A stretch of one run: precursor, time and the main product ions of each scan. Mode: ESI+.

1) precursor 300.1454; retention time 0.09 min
140.1134; 14
218.9339; 17
226.1319; 6
226.9915; 9
240.0636; 10
240.9810; 22
256.1605; 26
257.0247; 23
265.1468; 16
269.1448; 7
275.9915; 9
282.2277; 100
283.2575; 51
284.1426; 8

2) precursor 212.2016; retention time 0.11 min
86.1193; 12
127.1230; 4
138.1383; 3
141.0521; 18
152.0507; 17
153.1454; 100
155.0977; 6
166.0891; 8
169.2145; 3
183.1956; 3
194.0595; 20
195.1529; 7

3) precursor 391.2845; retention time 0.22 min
149.1352; 100
150.1419; 22
279.1723; 43
280.2903; 54
291.0499; 30
304.0161; 19
310.9662; 43
332.1446; 32
333.0659; 36
334.1192; 19
347.9138; 28
374.3114; 52
375.2902; 22
384.2574; 30

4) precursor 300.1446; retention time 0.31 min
200.2410; 9
210.0432; 13
215.0079; 12
222.1295; 10
223.9527; 14
241.0913; 9
242.0754; 10
245.2293; 13
258.7610; 18
264.1776; 17
272.1805; 10
272.8859; 16
282.1369; 77
283.2934; 100

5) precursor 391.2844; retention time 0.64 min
149.0079; 100
150.0334; 43
279.2819; 32
280.1824; 54
306.9403; 23
310.9633; 23
332.0311; 22
333.0709; 31
334.9777; 42
351.1289; 33
365.2105; 17
369.0982; 20
374.0708; 25
374.9652; 19

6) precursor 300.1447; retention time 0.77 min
117.1236; 9
167.9812; 15
204.0388; 8
217.1702; 8
226.2050; 17
228.0795; 9
238.9487; 8
240.1998; 33
240.9596; 34
242.2245; 16
264.2715; 32
282.3429; 49
283.1848; 100
300.1422; 29

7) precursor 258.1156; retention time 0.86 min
161.0051; 18
162.1245; 10
169.1176; 23
173.0584; 17
181.1558; 25
184.1539; 16
199.0794; 23
199.9431; 30
213.1003; 21
213.9456; 14
217.8915; 16
227.9955; 11
240.1933; 100
241.0213; 42

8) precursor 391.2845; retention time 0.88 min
149.1032; 100
149.9659; 24
166.9977; 14
262.2464; 16
279.2681; 16
280.1328; 72
307.0165; 22
310.8643; 34
322.9025; 14
328.8625; 19
332.1033; 16
333.0680; 37
374.0833; 22
375.1556; 14

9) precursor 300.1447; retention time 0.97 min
156.0732; 7
195.1071; 23
200.1703; 9
215.0152; 22
218.8769; 11
222.9933; 8
223.9586; 9
240.0669; 39
242.9366; 7
256.0169; 20
256.9165; 14
259.0566; 11
282.0457; 29
283.1331; 100

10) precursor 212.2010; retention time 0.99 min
86.1090; 13
100.1378; 13
122.0994; 10
123.1067; 4
126.0554; 7
141.1670; 26
152.1452; 27
153.1936; 100
156.1833; 4
166.1733; 8
171.0945; 6
178.1804; 5
194.1796; 26
195.0883; 10

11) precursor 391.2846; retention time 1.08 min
113.1522; 28
148.9798; 86
150.1312; 35
279.0456; 39
280.1947; 54
306.9319; 32
311.0532; 57
329.0121; 18
333.0826; 45
334.8283; 28
351.0076; 22
374.0915; 100
375.1073; 30
377.9111; 17

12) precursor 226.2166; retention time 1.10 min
100.1314; 13
140.1581; 11
141.0628; 8
153.0328; 12
155.1156; 7
160.1861; 18
166.1543; 38
167.0831; 44
171.0843; 24
184.0110; 36
185.1263; 17
192.0855; 17
208.0844; 100
209.1670; 16

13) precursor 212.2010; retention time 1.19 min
96.1018; 10
125.9027; 41
138.1193; 27
178.8976; 7
194.1723; 100
195.2014; 36

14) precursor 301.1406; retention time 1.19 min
128.9535; 2
180.8934; 1
180.9772; 1
184.8898; 1
207.9997; 1
218.8632; 1
240.2324; 2
240.9196; 1
245.0802; 1
245.8437; 1
261.0271; 1
283.1390; 1
301.1436; 100

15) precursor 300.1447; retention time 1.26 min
137.0948; 19
198.2543; 13
214.9703; 25
240.0839; 22
241.1348; 41
242.2846; 24
245.8490; 19
258.2958; 16
259.2439; 27
260.3143; 14
272.1711; 13
282.2385; 37
283.2234; 100
291.7482; 21

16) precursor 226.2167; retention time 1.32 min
81.0816; 6
86.1013; 42
123.1242; 17
140.9669; 39
149.1126; 20
153.0895; 11
167.1677; 100
168.1772; 19
170.1240; 13
185.1952; 9
197.8243; 12
209.1896; 30

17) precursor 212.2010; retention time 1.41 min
112.1025; 14
121.1207; 11
125.1016; 13
136.1826; 18
140.1610; 18
141.1316; 64
176.1231; 8
179.1144; 22
184.0363; 10
194.1589; 100

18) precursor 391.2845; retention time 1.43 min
113.1288; 21
149.0821; 73
150.1455; 44
279.1247; 29
280.2010; 42
306.9660; 32
307.9006; 21
311.0183; 37
329.0628; 20
333.2720; 21
335.0000; 42
374.2153; 100
375.1040; 65
384.4273; 25

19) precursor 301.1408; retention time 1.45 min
104.0852; 1
128.9535; 2
148.8898; 1
152.9036; 1
186.8478; 1
218.8665; 1
240.2319; 3
245.0780; 1
289.8745; 1
301.1436; 100

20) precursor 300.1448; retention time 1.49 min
132.1150; 5
157.0207; 10
168.1904; 5
187.0787; 11
257.0498; 4
260.0062; 16
265.0225; 17
281.9874; 48
283.0875; 100

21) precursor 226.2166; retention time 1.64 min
83.0972; 16
123.1364; 21
128.9269; 36
141.0102; 22
145.1288; 22
146.9433; 10
149.1056; 10
155.1950; 38
166.1882; 44
168.1734; 33
184.1865; 7
190.1668; 19
207.1614; 34
208.1176; 100

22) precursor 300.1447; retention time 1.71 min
88.0895; 8
99.0467; 15
197.2061; 14
199.1083; 12
219.0765; 5
239.9945; 33
243.2704; 25
255.1769; 8
256.1000; 22
258.0989; 29
259.2572; 12
266.2487; 8
283.2465; 100

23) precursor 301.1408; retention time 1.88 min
124.9665; 1
128.9532; 1
144.9273; 1
167.2142; 1
204.9386; 1
228.2254; 1
240.2331; 3
258.1610; 1
286.9137; 1
289.7582; 1
301.1432; 100

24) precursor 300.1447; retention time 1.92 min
168.0651; 8
199.0828; 7
218.0862; 7
218.9200; 14
225.2154; 7
240.2222; 7
242.1472; 15
242.8968; 10
244.1933; 6
254.1708; 8
257.2986; 8
282.0721; 16
283.0423; 100
300.1429; 21

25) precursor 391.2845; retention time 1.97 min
112.9458; 30
149.0376; 100
150.0951; 30
261.0049; 20
279.3108; 35
280.0905; 90
306.9046; 31
310.8791; 31
329.9766; 22
332.0203; 28
332.9784; 19
351.2207; 25
365.0540; 19
374.1643; 27

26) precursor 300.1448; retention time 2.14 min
187.1396; 11
188.2393; 13
205.0447; 16
218.1545; 13
224.1161; 17
244.2867; 12
254.2344; 9
256.2315; 7
258.1140; 10
259.2083; 7
269.8427; 10
282.2838; 63
283.2211; 100
290.1869; 17

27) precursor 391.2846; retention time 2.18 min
149.0723; 100
167.1344; 52
280.2432; 77
281.2927; 21
306.9794; 38
311.1761; 25
331.9297; 29
333.3288; 45
334.2216; 24
335.9988; 34
351.1789; 35
365.9693; 21
374.2840; 78
375.2033; 41

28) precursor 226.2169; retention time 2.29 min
124.1174; 4
126.1572; 3
138.1549; 4
143.1017; 7
148.9011; 3
167.1153; 41
184.1380; 12
194.1924; 6
198.1653; 3
208.1219; 100
209.1263; 21

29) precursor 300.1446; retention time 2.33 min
160.8918; 6
168.1055; 4
172.1780; 6
195.1479; 4
226.1899; 7
241.2098; 9
248.0305; 10
258.1494; 4
258.8596; 4
265.1295; 11
269.1028; 7
271.1873; 4
282.0228; 29
283.2183; 100

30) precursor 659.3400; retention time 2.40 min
253.1465; 21
310.2674; 6
350.2469; 20
407.2297; 100
427.5198; 6
447.3061; 29
543.0305; 7
544.3587; 15
599.1489; 8
601.2796; 14
627.3488; 43
641.3552; 9
642.2764; 8
651.2156; 8

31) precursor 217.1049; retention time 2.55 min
110.9996; 14
128.9011; 18
145.1111; 5
146.0184; 3
155.0694; 64
157.1104; 7
158.1066; 64
159.0939; 3
161.1008; 19
173.1463; 35
176.0674; 32
189.1946; 5
199.0670; 100
200.2364; 17

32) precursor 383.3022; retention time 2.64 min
124.0996; 5
128.9534; 100
155.8930; 5
218.9442; 16
234.9186; 12
300.9469; 29
365.3201; 6
370.4123; 6

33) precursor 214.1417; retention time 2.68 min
58.0553; 6
73.0977; 16
114.0608; 11
138.0001; 7
144.1836; 11
154.1986; 68
155.1356; 57
158.1275; 10
161.1381; 15
167.9951; 12
179.1647; 28
181.9341; 37
186.1226; 11
197.2127; 100

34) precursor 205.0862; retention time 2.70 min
135.1535; 8
147.0998; 4
149.0351; 100
158.1962; 9
176.9540; 9
187.2030; 49
188.2434; 70

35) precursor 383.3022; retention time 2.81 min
128.9533; 100
134.8638; 7
149.0923; 8
161.0959; 7
192.9642; 13
218.9433; 31
221.8412; 7
273.1882; 10
290.2112; 17
300.9469; 51
301.2139; 8
325.2493; 15
336.9451; 6
340.8844; 13

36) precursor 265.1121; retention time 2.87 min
122.0096; 100
122.8880; 2
143.9979; 43
150.1524; 4
205.0609; 2
206.0937; 21
207.2205; 3
247.1212; 8

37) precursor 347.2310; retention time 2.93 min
168.1993; 27
206.2433; 15
239.1547; 26
257.2564; 34
258.1953; 13
281.0582; 32
283.1851; 14
287.1903; 49
289.0559; 13
299.0066; 22
301.2949; 36
329.1353; 100
330.2515; 36
336.1838; 20

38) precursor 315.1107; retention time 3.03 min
143.1053; 11
187.1794; 15
203.1749; 24
213.2598; 36
217.1091; 10
233.0089; 11
234.2887; 27
257.2607; 33
262.8589; 11
269.2516; 57
271.0721; 17
283.3333; 22
297.2947; 100
298.2700; 40

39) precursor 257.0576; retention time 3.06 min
125.1088; 6
131.1266; 10
142.1320; 3
159.0767; 100
170.1887; 2
240.2870; 4

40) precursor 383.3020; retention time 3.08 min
211.1957; 8
299.0374; 7
300.9911; 45
309.2779; 8
317.2648; 7
322.9656; 13
324.0954; 7
325.2865; 100
339.0518; 18
342.3908; 6
347.1617; 7
348.0983; 7
365.3140; 69
366.3040; 26

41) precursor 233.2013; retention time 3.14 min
151.1229; 2
163.0754; 1
174.1120; 1
178.9601; 1
233.2014; 100

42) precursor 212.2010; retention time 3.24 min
59.0858; 6
72.1055; 33
113.1496; 11
126.0962; 10
127.1351; 19
133.1511; 3
135.0788; 3
138.9730; 4
153.1712; 100
155.1026; 4
166.1811; 4
177.1842; 6
194.0661; 36
195.0472; 12

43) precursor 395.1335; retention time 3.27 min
113.0098; 13
185.0440; 28
201.1096; 15
215.0876; 12
239.0942; 15
243.0450; 40
275.2089; 14
287.1344; 10
301.1954; 16
312.9878; 11
319.1518; 100
333.1760; 11
363.1008; 15
377.1535; 59

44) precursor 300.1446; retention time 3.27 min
115.0393; 1
123.1169; 4
128.9537; 2
300.1446; 100

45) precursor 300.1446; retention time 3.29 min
112.1067; 14
138.1128; 7
193.9795; 9
236.9321; 9
238.9488; 6
241.1787; 17
255.2920; 23
258.1612; 8
263.7590; 6
265.3029; 7
272.9106; 6
274.1469; 13
282.2009; 79
283.2419; 100

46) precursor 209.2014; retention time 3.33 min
100.0949; 5
109.1491; 3
111.0830; 5
139.0676; 36
149.0677; 51
150.0700; 6
165.2080; 3
167.1411; 25
169.1170; 3
191.1543; 100

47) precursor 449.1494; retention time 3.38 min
103.8720; 4
119.8332; 5
128.9534; 37
144.1407; 4
146.1111; 4
166.1120; 4
183.0964; 5
249.8891; 4
276.1455; 5
328.8314; 7
337.0235; 49
393.0860; 100

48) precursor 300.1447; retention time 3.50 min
151.1790; 14
156.9991; 7
187.0862; 13
215.0447; 5
240.1512; 21
242.2294; 27
243.0611; 24
256.1003; 21
257.2233; 20
258.2708; 7
272.0291; 7
282.2510; 51
283.2777; 100

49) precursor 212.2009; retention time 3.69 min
85.0653; 5
98.1172; 7
115.9950; 7
127.0800; 5
127.9998; 6
135.1539; 11
137.1252; 7
150.0324; 11
153.1603; 100
154.2031; 6
166.1554; 14
176.1262; 5
194.2424; 74
195.1575; 25

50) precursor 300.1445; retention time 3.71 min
177.0760; 9
185.0323; 13
190.1756; 14
218.9476; 11
236.8278; 14
240.1964; 19
241.0477; 33
243.0043; 24
258.8957; 10
264.1144; 16
272.8602; 12
278.6978; 16
282.0856; 55
283.1822; 100

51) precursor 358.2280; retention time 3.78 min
93.0416; 1
102.0041; 1
128.9263; 1
128.9533; 2
138.9928; 1
211.0068; 1
324.3616; 1
358.2278; 100

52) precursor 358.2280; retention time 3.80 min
167.0097; 15
236.1754; 19
262.2050; 13
266.2787; 22
273.0174; 13
298.1845; 50
300.7054; 15
302.1266; 12
317.0446; 12
322.9510; 15
328.1278; 15
340.2021; 100
341.3587; 55
349.8560; 34

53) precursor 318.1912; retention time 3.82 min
113.0720; 29
153.1126; 5
169.1885; 4
186.1879; 5
233.0179; 9
248.2918; 5
258.9011; 12
260.1350; 6
260.9202; 6
276.2642; 4
291.3534; 3
300.1857; 25
301.1066; 100
318.1888; 4

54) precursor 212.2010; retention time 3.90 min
84.1040; 4
123.1283; 17
125.1583; 3
126.1040; 7
135.1732; 5
136.0911; 4
153.1990; 100
154.0883; 19
155.1335; 7
194.2117; 52
195.1945; 8

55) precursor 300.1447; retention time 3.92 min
149.1282; 8
184.1762; 11
192.1477; 11
200.1932; 13
214.8542; 13
234.2959; 13
240.0417; 37
241.0393; 56
242.2093; 48
255.9331; 10
265.2220; 33
268.1071; 24
282.1501; 100
283.1889; 53

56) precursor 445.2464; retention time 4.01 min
341.0170; 6
342.8512; 5
360.4333; 3
362.9012; 17
384.9623; 11
385.8444; 6
387.0319; 22
401.3290; 9
404.7595; 4
409.0943; 7
427.1031; 17
428.1276; 5
429.0086; 100
436.7818; 3

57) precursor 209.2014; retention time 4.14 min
125.8914; 5
136.1224; 2
139.1428; 25
145.0945; 3
149.0084; 42
151.1611; 20
163.1147; 3
167.0200; 20
177.2117; 4
180.0189; 4
181.1950; 3
182.1707; 51
191.1852; 100
193.2159; 3

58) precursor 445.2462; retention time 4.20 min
340.9739; 6
343.0956; 6
357.1401; 5
360.2781; 5
360.9758; 6
362.9984; 17
384.9717; 14
387.0642; 30
389.0187; 10
400.9750; 8
402.0067; 6
427.2988; 15
428.9806; 100
436.7870; 7

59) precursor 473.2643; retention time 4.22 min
355.1369; 9
357.1638; 19
371.2129; 10
375.3691; 11
388.0849; 13
410.9084; 8
413.0193; 13
413.9805; 11
415.0932; 71
417.1853; 100
455.1462; 19
456.3832; 17
464.7322; 8
473.2590; 15

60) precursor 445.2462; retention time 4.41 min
230.1778; 4
322.3396; 6
360.1237; 19
360.9595; 7
362.9486; 15
385.0103; 8
387.0299; 29
389.1538; 27
399.2529; 4
409.2052; 6
427.2021; 12
428.4607; 18
429.1385; 100
436.8486; 9

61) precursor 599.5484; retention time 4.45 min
140.0345; 6
348.2117; 7
374.2728; 2
460.3630; 58
461.3766; 7
486.4303; 12
487.3741; 100
488.3526; 13

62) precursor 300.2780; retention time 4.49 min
140.1434; 30
263.7334; 17
291.7654; 1
300.2777; 100

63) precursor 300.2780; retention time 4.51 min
140.0775; 100
141.1205; 9
230.9660; 3
244.2038; 7
263.8826; 64
283.2495; 5
291.9765; 25
300.2806; 4

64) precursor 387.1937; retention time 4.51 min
175.0155; 10
231.0781; 7
275.0680; 8
331.1306; 100
387.1932; 11

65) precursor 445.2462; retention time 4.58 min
335.2423; 5
359.1465; 4
360.1537; 8
363.0200; 13
385.1790; 11
386.9873; 18
389.1583; 8
400.9564; 13
402.9851; 6
408.0815; 4
418.9314; 4
427.3248; 17
428.2331; 9
429.0824; 100

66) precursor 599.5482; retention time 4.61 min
140.1235; 7
348.2114; 6
374.3804; 2
460.3420; 65
461.3685; 8
486.4432; 12
487.3424; 100
488.3958; 14

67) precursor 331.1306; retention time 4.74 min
175.0672; 52
181.0343; 13
183.1124; 7
203.1588; 8
207.8586; 8
227.0580; 7
231.0824; 45
246.9757; 5
253.0911; 15
269.2724; 5
271.2236; 9
273.1102; 16
275.0488; 100
313.2797; 36

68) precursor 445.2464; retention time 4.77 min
317.2922; 4
320.8560; 4
329.9603; 3
360.1476; 5
360.8020; 4
362.9505; 22
385.8530; 6
386.9058; 22
401.0069; 5
403.4366; 5
427.1278; 20
428.2131; 11
429.0672; 100
436.7161; 11

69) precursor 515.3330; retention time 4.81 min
357.1155; 68
430.3686; 44
431.1835; 29
432.8153; 36
454.8078; 33
456.8640; 100
471.0446; 26
471.8860; 21
475.1675; 27
479.1490; 21
488.8522; 22
496.2249; 21
497.2019; 59
498.2000; 27

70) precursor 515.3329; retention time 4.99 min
357.2085; 28
374.0858; 19
377.3103; 45
430.0696; 35
433.0008; 69
434.0416; 28
457.0732; 100
459.2507; 22
471.1295; 21
472.1730; 28
479.5120; 21
497.2757; 64
498.3419; 49
506.5378; 28

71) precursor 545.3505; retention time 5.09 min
395.3444; 31
459.8976; 30
463.0419; 49
468.5663; 44
469.4098; 88
482.4724; 32
485.1533; 100
486.3322; 71
487.3234; 68
488.2746; 41
489.1917; 53
501.0089; 34
517.5952; 38
527.3159; 62

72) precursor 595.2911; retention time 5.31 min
117.0099; 39
118.8459; 3
128.9547; 5
219.9883; 3
425.1122; 23
426.2691; 3
436.1186; 3
462.9395; 3
481.1746; 100
494.3748; 3
503.1926; 7
539.2280; 11
543.8956; 4
576.7784; 3

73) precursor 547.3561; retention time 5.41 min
361.2942; 10
362.3427; 56
371.2223; 14
462.9696; 16
465.9973; 8
485.2455; 24
487.2348; 41
488.1212; 31
489.1446; 32
504.0464; 8
520.8911; 8
529.3167; 64
530.4007; 100
538.4268; 30

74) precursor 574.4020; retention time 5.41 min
121.9146; 27
121.9808; 31
128.9532; 55
173.7902; 30
203.9870; 32
215.1439; 36
374.3995; 32
375.1747; 100
385.4449; 35
399.3687; 36
431.2331; 77
546.1985; 31
556.4670; 93

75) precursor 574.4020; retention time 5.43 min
372.1896; 18
431.2508; 32
462.3473; 23
487.2775; 100
488.5214; 27
492.1390; 19
492.8999; 20
507.5441; 53
514.5317; 29
516.0369; 33
517.1165; 53
531.1370; 22
556.4081; 81
557.1755; 25

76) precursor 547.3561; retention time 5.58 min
371.1292; 12
460.2236; 16
464.9418; 23
487.1989; 67
488.3158; 28
489.1536; 18
503.0815; 27
515.1219; 9
521.1629; 16
528.6927; 16
529.3605; 43
530.3567; 100
535.3060; 8
538.4424; 33

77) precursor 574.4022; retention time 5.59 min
119.1384; 20
124.9563; 19
142.1785; 24
185.9685; 23
266.8557; 23
269.7056; 20
375.1687; 100
389.0335; 19
394.7869; 22
431.2344; 92
515.3062; 50
528.8686; 18
528.8904; 18
556.4743; 83

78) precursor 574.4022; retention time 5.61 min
431.1772; 42
444.3228; 35
461.6824; 17
462.4530; 25
471.1630; 18
487.3112; 100
493.2218; 12
514.6939; 10
515.4177; 75
516.3251; 17
517.1536; 12
529.9818; 17
556.5046; 81
557.4526; 17

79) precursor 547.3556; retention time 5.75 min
362.3631; 8
371.2175; 7
432.3673; 8
462.8079; 18
475.2288; 9
487.2180; 56
488.3653; 24
489.4353; 17
504.2665; 8
523.0093; 9
529.4181; 26
530.3365; 100
538.2191; 25
539.9417; 9

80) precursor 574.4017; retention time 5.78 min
357.3538; 9
361.9742; 8
381.4004; 8
415.0695; 9
431.2281; 23
461.4572; 13
487.2737; 100
489.0074; 8
515.4500; 7
517.1263; 10
524.6233; 8
531.0865; 7
556.4654; 42
557.4400; 27

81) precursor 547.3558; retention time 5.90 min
371.1900; 16
431.1977; 8
435.3499; 16
462.9855; 10
475.1319; 18
487.2296; 100
488.3508; 92
489.2890; 10
500.7130; 9
503.3490; 18
528.4667; 11
529.6139; 64
530.3558; 96
538.2755; 41

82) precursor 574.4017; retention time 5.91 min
191.0506; 4
431.2084; 52
434.2274; 4
487.2592; 100
488.2787; 4
489.1203; 5
514.8920; 15
516.2562; 5
520.4864; 8
529.6831; 4
532.4409; 7
539.2632; 4
556.4277; 42
557.4124; 34

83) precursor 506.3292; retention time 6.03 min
273.3171; 2
321.1091; 2
375.1736; 7
376.1758; 35
377.1783; 60
432.2379; 28
433.2410; 100
488.3028; 3
489.3034; 70

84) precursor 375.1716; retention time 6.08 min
263.0473; 48
319.1100; 100
320.1140; 3
375.1726; 66

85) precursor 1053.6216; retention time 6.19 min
509.3754; 84
551.4031; 5
567.3504; 67
584.4465; 3
585.2260; 5
942.6658; 2
994.0054; 6
995.5067; 100
997.4395; 21
998.5079; 8

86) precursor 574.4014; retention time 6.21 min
375.0499; 4
431.2556; 37
462.5369; 5
484.5235; 3
486.2009; 5
487.2630; 100
488.2741; 13
490.0767; 3
514.2381; 5

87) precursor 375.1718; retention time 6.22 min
263.0473; 44
319.1100; 100
375.1726; 64

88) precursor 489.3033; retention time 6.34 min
128.9534; 6
319.1099; 4
320.1126; 11
321.1149; 11
371.1618; 4
375.1699; 12
376.1757; 60
377.1781; 100
432.2379; 7
433.2405; 19

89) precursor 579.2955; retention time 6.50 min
128.9535; 4
184.0728; 9
275.0236; 2
331.1303; 32
369.1819; 7
377.0921; 15
387.1927; 73
409.1175; 19
433.1537; 100
465.1799; 99
497.0857; 3
515.2264; 2
523.1671; 2
579.2955; 6

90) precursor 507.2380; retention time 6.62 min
369.3259; 27
371.1382; 25
411.1846; 15
422.0093; 25
425.0573; 42
447.1159; 57
449.1403; 42
450.1450; 20
463.1449; 18
480.7855; 21
488.7712; 25
489.4480; 50
490.3059; 100
499.0249; 62

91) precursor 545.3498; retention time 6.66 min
184.1024; 66
185.1786; 18
378.7098; 12
407.4675; 9
460.4408; 9
461.3181; 9
463.3338; 10
471.0078; 7
485.3141; 33
486.9083; 46
488.0639; 8
499.4265; 7
501.1459; 13
527.2697; 100

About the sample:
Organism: Homo sapiens
Mass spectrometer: LTQ Orbitrap Velos
Study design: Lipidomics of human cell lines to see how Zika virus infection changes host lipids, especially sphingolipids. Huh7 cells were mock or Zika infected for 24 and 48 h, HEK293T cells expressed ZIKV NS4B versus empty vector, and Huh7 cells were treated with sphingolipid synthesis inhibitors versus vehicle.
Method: positive ion mode lipidomics, LC-MS/MS
Time: 48 h post infection
Treatment: mock infection
Material: cultured cells (lipid extract)
Strain: Huh7 cell line
Study: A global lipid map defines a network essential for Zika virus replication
